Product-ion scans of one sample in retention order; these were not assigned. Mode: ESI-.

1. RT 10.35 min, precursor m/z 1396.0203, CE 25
strong (>30%): 253.218 303.234 722.517
medium (5-30%): 259.245 418.276 436.285 672.500
weak (<5%): 162.984 533.875 673.493

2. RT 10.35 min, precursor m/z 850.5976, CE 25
strong (>30%): 327.235 329.250 790.577
medium (5-30%): 255.235 283.243 285.259 303.234 357.282 478.334 480.347

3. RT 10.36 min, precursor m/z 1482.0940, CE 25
strong (>30%): 303.234 329.250 722.515
medium (5-30%): 253.218 259.244 301.950 418.275 436.286 672.502 748.532

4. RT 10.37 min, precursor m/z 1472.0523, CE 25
strong (>30%): 303.234 329.250 722.516 748.531
medium (5-30%): 259.244 418.275 436.284
weak (<5%): 140.012 285.260 462.303

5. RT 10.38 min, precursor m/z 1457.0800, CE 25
strong (>30%): 303.234 304.237
medium (5-30%): 259.242 436.284 437.289 722.515 723.518
weak (<5%): 253.217 260.247 418.276

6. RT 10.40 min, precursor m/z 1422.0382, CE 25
strong (>30%): 253.218 303.234 329.251
medium (5-30%): 301.948 419.910 436.286 672.501 722.510 748.532 900.726

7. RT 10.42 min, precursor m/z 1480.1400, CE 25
strong (>30%): 303.234 304.238 329.250 330.253 748.532 749.536
medium (5-30%): 267.235 301.949 327.232 436.287

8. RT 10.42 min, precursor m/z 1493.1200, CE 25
strong (>30%): 303.233 329.249 330.254 748.526 749.534
medium (5-30%): 304.237 490.264 643.822 715.586 853.460

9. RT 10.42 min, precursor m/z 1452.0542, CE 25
strong (>30%): 303.234 329.250 748.531
medium (5-30%): 253.218 255.234 267.235 281.251 436.289 722.519 728.526

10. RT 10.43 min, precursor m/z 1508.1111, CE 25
strong (>30%): 303.234 329.250 748.531
medium (5-30%): 241.219 255.233 285.259 436.286 462.302 774.543
weak (<5%): 418.274

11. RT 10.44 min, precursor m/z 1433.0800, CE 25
strong (>30%): 253.218
medium (5-30%): 254.222 672.500 673.505 698.517 699.521
weak (<5%): 216.985 238.113 267.234 281.250

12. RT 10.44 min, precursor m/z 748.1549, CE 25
strong (>30%): 303.234 329.250
medium (5-30%): 241.218 259.243 285.260 436.285 462.301
weak (<5%): 140.011 418.275 444.287

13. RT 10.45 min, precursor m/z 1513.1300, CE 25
strong (>30%): 255.234 718.542 719.546
medium (5-30%): 256.238 303.234
weak (<5%): 227.202 269.248 304.237 480.313 779.558

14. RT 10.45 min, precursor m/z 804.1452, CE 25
strong (>30%): 255.234 281.250 744.558
weak (<5%): 168.043 224.070 480.314 506.329

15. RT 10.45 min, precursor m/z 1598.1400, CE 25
strong (>30%): 255.233 281.250 283.264 419.255 863.566 864.572
medium (5-30%): 152.996 744.561 778.576 882.870

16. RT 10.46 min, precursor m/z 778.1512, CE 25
strong (>30%): 255.234 718.542
weak (<5%): 168.043 227.202 480.311

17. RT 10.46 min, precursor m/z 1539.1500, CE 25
strong (>30%): 255.234 281.250
medium (5-30%): 256.237 282.253 718.541 719.546 744.558 745.561
weak (<5%): 168.042 480.312

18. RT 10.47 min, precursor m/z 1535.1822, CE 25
strong (>30%): 715.578
medium (5-30%): 168.043 255.234 281.249 329.249 330.254 744.560 774.547 775.557
weak (<5%): 78.958

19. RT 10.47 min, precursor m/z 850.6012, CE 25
strong (>30%): 255.234 281.250 327.234 329.249 744.558 790.580
medium (5-30%): 283.244 325.661 343.266 480.347

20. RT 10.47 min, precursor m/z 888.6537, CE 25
strong (>30%): 89.024 101.024 113.024 119.034 179.056 337.313 355.266 564.537 888.648
medium (5-30%): 828.594

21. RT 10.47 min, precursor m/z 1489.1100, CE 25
strong (>30%): 267.234 268.238 281.250 728.529
medium (5-30%): 282.252 729.527
weak (<5%): 140.011 301.885 478.293 1282.867

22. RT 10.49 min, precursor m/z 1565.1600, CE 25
strong (>30%): 255.234 281.249 744.558 745.561
medium (5-30%): 256.237 282.253 480.311
weak (<5%): 168.043 804.577 805.578

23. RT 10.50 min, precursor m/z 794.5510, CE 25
strong (>30%): 255.234 281.250 744.557
medium (5-30%): 168.043 303.234 305.249 480.312
weak (<5%): 205.205 283.267 680.573

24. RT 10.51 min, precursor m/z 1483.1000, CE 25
strong (>30%): 303.234 304.237 723.520
medium (5-30%): 118.085 259.245 298.303 301.890 436.285 632.139 722.518

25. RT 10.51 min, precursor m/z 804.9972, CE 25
strong (>30%): 255.234 281.250
medium (5-30%): 282.253 744.558 745.561
weak (<5%): 168.043 256.237 480.312

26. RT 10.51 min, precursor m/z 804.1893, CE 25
strong (>30%): 255.234 281.250 744.558
weak (<5%): 168.043 480.311

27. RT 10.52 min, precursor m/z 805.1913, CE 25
strong (>30%): 255.234 281.250 282.253 745.561
medium (5-30%): 256.237
weak (<5%): 168.043 224.070 480.312 481.314 744.557

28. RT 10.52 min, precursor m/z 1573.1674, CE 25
strong (>30%): 255.233 281.249 305.250 744.556 745.564 752.560 753.564
medium (5-30%): 282.255 306.252 1153.361

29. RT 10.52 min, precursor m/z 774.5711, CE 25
strong (>30%): 267.234 329.250 714.547
medium (5-30%): 253.218 281.250 285.259 462.301 464.317
weak (<5%): 255.234 444.291

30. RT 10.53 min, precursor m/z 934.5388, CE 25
strong (>30%): 174.956
medium (5-30%): 89.023 101.024 113.023 119.034 146.960 179.056 564.538 888.648
weak (<5%): 400.709

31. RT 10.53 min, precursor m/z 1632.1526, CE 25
strong (>30%): 112.985
medium (5-30%): 213.688 281.248 744.556
weak (<5%): 159.879 213.709 255.234 278.655 301.907 399.360

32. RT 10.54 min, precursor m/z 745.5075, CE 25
strong (>30%): 255.234 281.250 282.253
medium (5-30%): 256.237
weak (<5%): 168.043 224.070 480.311 481.315

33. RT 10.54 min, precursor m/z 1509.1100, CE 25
strong (>30%): 303.234 304.238 329.250 748.536 749.533
medium (5-30%): 259.245 281.249 330.254 406.124 462.305

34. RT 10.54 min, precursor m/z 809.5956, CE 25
strong (>30%): 256.236 281.249 282.253 283.256 284.258 749.578
medium (5-30%): 255.235 257.241 258.242 747.560

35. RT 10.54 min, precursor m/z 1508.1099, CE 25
strong (>30%): 303.234 329.250 748.532
medium (5-30%): 241.217 255.233 281.250 282.254 301.898 436.286 462.298

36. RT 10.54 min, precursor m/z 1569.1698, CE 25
strong (>30%): 255.233 256.236 281.250 282.253 283.256 745.563 746.564 747.567
medium (5-30%): 257.241 748.571

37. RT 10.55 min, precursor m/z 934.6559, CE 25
strong (>30%): 174.956
medium (5-30%): 89.024 101.024 146.961 216.113 564.537 888.644
weak (<5%): 197.924 200.826 565.712

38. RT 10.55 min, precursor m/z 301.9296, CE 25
strong (>30%): 81.573 112.207 119.719 187.324 283.454

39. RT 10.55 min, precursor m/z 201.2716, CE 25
strong (>30%): 110.331 174.501

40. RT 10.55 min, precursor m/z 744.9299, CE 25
strong (>30%): 255.234 281.249
medium (5-30%): 282.253
weak (<5%): 168.043 256.237 480.312

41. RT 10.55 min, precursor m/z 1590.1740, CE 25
strong (>30%): 281.249 744.558 770.573
medium (5-30%): 255.234
weak (<5%): 253.218 480.311 506.328

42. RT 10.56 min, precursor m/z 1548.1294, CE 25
strong (>30%): 78.958 152.995 281.249 283.265 419.258 701.515 788.549
medium (5-30%): 417.243 437.269 744.560

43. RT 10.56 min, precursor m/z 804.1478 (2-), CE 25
strong (>30%): 255.234 281.249 744.558
medium (5-30%): 480.312

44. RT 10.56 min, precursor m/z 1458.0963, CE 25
strong (>30%): 279.234 698.517
medium (5-30%): 253.218 436.286
weak (<5%): 147.042 281.249 430.436 762.489 764.629

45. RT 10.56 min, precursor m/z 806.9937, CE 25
strong (>30%): 255.234 256.237 281.250 282.253 283.256 746.564
medium (5-30%): 257.240 745.561 747.568
weak (<5%): 168.043

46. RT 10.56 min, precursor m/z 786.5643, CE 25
strong (>30%): 279.234 327.235 726.545
medium (5-30%): 253.218 281.250 283.243 419.257 464.316 476.317
weak (<5%): 629.782

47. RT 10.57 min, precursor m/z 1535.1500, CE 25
strong (>30%): 281.249 329.250 715.578 775.551
medium (5-30%): 255.233 267.234 282.253 714.547 744.555 774.544

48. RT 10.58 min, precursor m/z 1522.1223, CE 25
strong (>30%): 253.219 281.249 327.234 328.237 761.532 762.541
medium (5-30%): 255.234 283.242 744.549 1075.724

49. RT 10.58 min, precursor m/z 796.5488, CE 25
strong (>30%): 255.235 281.250 303.234 304.238 744.555
medium (5-30%): 282.253 283.263 284.270 301.901 305.240

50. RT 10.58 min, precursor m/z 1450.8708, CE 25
strong (>30%): 106.087 118.161 174.941 290.091 301.899

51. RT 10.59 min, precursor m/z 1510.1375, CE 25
strong (>30%): 281.250 303.233 329.250 744.562 750.545
medium (5-30%): 241.218 255.234 279.233 690.542 748.538

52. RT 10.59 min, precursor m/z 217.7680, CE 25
strong (>30%): 111.778 171.761 177.026 204.152

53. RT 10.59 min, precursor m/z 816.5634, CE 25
strong (>30%): 281.248 283.244 309.281 327.234 756.564 816.560
medium (5-30%): 255.234 267.234 293.249 506.329

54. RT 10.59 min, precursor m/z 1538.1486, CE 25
strong (>30%): 255.234 281.249 718.544 744.557
medium (5-30%): 282.253 329.249 330.252 1039.683 1066.923 1473.955

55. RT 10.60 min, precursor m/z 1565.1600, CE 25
strong (>30%): 255.234 281.249 744.558 745.561
medium (5-30%): 256.237 282.253 480.311
weak (<5%): 253.217 804.575 805.583

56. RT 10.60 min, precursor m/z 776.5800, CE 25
strong (>30%): 241.218 255.234 281.249 282.253 716.567
medium (5-30%): 253.218 267.234 283.265 284.268 329.250

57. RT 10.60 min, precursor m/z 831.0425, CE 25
strong (>30%): 281.249
medium (5-30%): 282.253 770.572 771.576
weak (<5%): 168.043 506.326

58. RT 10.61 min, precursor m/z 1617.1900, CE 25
strong (>30%): 281.250 770.574 771.577
medium (5-30%): 282.253
weak (<5%): 506.327

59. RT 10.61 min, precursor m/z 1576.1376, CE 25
strong (>30%): 283.270 327.234 790.543
medium (5-30%): 78.958 140.011 229.197 281.249 283.238 480.312 702.517

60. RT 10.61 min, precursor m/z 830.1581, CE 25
strong (>30%): 281.249
medium (5-30%): 770.574
weak (<5%): 506.325

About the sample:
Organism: Homo sapiens
Mass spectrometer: ABI Sciex 6600 TripleTOF
Material: Cultured cells
Strain: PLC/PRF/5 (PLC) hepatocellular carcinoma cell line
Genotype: wild type
This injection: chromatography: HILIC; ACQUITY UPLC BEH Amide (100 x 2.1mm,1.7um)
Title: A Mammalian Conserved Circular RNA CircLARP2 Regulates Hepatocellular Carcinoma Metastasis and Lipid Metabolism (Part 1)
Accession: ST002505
